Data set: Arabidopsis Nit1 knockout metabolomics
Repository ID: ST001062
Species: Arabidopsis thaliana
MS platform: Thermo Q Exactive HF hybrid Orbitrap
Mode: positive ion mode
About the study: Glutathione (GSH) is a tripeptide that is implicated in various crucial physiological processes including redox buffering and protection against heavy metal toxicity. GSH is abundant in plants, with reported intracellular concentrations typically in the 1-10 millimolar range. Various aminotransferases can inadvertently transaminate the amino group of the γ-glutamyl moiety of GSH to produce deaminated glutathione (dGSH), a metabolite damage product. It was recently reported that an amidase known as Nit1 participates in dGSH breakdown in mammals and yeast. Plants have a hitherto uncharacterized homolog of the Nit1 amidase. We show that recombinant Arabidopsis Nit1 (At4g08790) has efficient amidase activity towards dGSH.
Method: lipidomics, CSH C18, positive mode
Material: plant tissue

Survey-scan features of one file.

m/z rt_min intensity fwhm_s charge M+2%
327.1207 0.50 3.7e5 3 - -
306.1914 0.50 3.3e5 3 - -
298.2017 0.50 3.3e5 4 - -
207.1594 0.50 2.0e6 2 - -
181.1225 0.50 1.4e6 4 1 -
183.0783 0.50 1.1e6 2 - -
206.0672 0.50 6.5e5 1 - -
224.1859 0.50 5.5e5 2 - -
291.1958 0.50 3.8e5 2 - -
144.9823 0.50 3.6e5 40 - -
282.1702 0.50 3.6e5 5 1 -
309.2277 0.50 3.3e5 2 - -
244.1911 0.51 3.6e6 2 1 -
163.1330 0.51 3.3e6 3 1 -
226.1805 0.51 3.3e6 2 1 -
289.2489 0.51 8.0e5 2 - -
154.1228 0.51 7.1e5 1 - -
229.1438 0.51 6.5e5 2 - -
180.1597 0.51 5.0e5 3 - -
211.1334 0.51 4.2e5 3 1 -
214.1799 0.51 4.0e5 3 - -
310.2015 0.51 3.6e5 6 - -
273.1852 0.51 3.4e5 2 - -
227.1280 0.52 1.4e6 2 1 -
246.1703 0.52 7.4e5 2 - -
195.1019 0.52 5.0e5 2 - -
681.4009 0.52 3.7e5 2 1 -
312.2172 0.52 3.3e5 5 - -
264.2326 0.53 8.1e5 2 - -
237.1487 0.53 5.4e5 3 - -
278.1602 0.53 4.8e5 2 - -
257.1288 0.53 3.3e5 2 - -
649.4113 0.53 3.2e5 5 1 -
220.0827 0.53 3.5e6 2 - -
158.0966 0.53 9.0e5 2 - -
214.9175 0.53 7.0e5 15 - -
198.1491 0.53 5.6e5 2 - -
223.1332 0.53 5.3e5 2 - -
225.1961 0.53 3.8e5 2 - -
130.0653 0.53 3.7e5 2 - -
193.1590 0.56 1.3e6 3 1 -
211.1697 0.56 1.2e6 3 1 -
219.1746 0.56 7.5e5 2 1 -
175.1484 0.56 6.7e5 3 1 -
257.1685 0.56 4.3e5 2 - -
272.2336 0.56 3.6e5 3 - -
187.1266 0.57 2.3e6 2 1 -
173.1651 0.57 1.0e6 2 - -
407.2586 0.57 7.5e5 3 1 -
233.1751 0.57 6.8e5 2 - -
255.9444 0.57 5.8e5 14 - -
190.1265 0.57 5.6e5 1 - -
299.2011 0.57 4.7e5 6 2 -
292.1759 0.57 1.6e6 2 - -
263.1647 0.58 4.7e5 2 - -
321.2034 0.58 4.4e5 2 - -
291.1959 0.59 1.6e6 2 1 -
336.2537 0.59 5.7e5 2 - -
481.2780 0.59 5.1e5 2 - -
337.1991 0.59 3.5e5 1 - -
279.0939 0.60 5.6e5 2 - -
307.2060 0.60 5.3e5 2 - -
181.1225 0.60 1.7e6 2 1 -
367.2752 0.60 4.2e5 2 1 -
199.1331 0.60 3.3e5 2 - -
192.1386 0.61 1.2e6 2 1 -
191.1645 0.62 5.0e5 2 - -
282.9053 0.63 4.0e5 26 - -
158.1541 0.64 8.2e5 2 - -
329.0054 0.64 4.3e5 1 - -
327.0083 0.64 3.9e5 2 - -
225.1963 0.65 2.5e6 2 1 -
257.1903 0.65 2.0e6 2 1 -
340.2486 0.65 4.0e5 2 - -
265.1042 0.65 3.7e5 2 - -
1049.3268 0.66 2.2e6 3 1 -
1049.0764 0.66 1.7e6 2 2 -
1049.8278 0.66 1.3e6 3 - -
1048.8255 0.66 6.8e5 3 - -
1052.8302 0.67 6.7e5 2 - -
1052.5795 0.67 4.4e5 2 2 -
271.1445 0.68 1.3e6 3 - -
271.1696 0.68 1.0e6 2 1 -
437.1939 0.69 6.4e5 2 - -
453.1681 0.69 6.1e5 2 - -
172.1698 0.70 3.6e5 3 - -
256.2274 0.71 1.1e6 4 1 -
209.1541 0.71 4.6e5 2 - -
275.2009 0.71 5.8e5 2 - -
428.3852 0.73 1.2e6 2 - -
343.2272 0.73 1.1e6 3 1 -
363.2624 0.73 6.3e5 2 - -
1045.0772 0.73 6.1e5 2 2 -
1045.3279 0.73 5.9e5 2 2 -
214.2523 0.75 2.2e6 2 1 -
509.2729 0.75 1.5e6 1 - -
227.2009 0.75 9.8e5 2 - -
504.3174 0.75 9.7e5 1 - -
149.0600 0.75 4.5e5 1 - -
348.3266 0.75 3.5e6 3 1 -
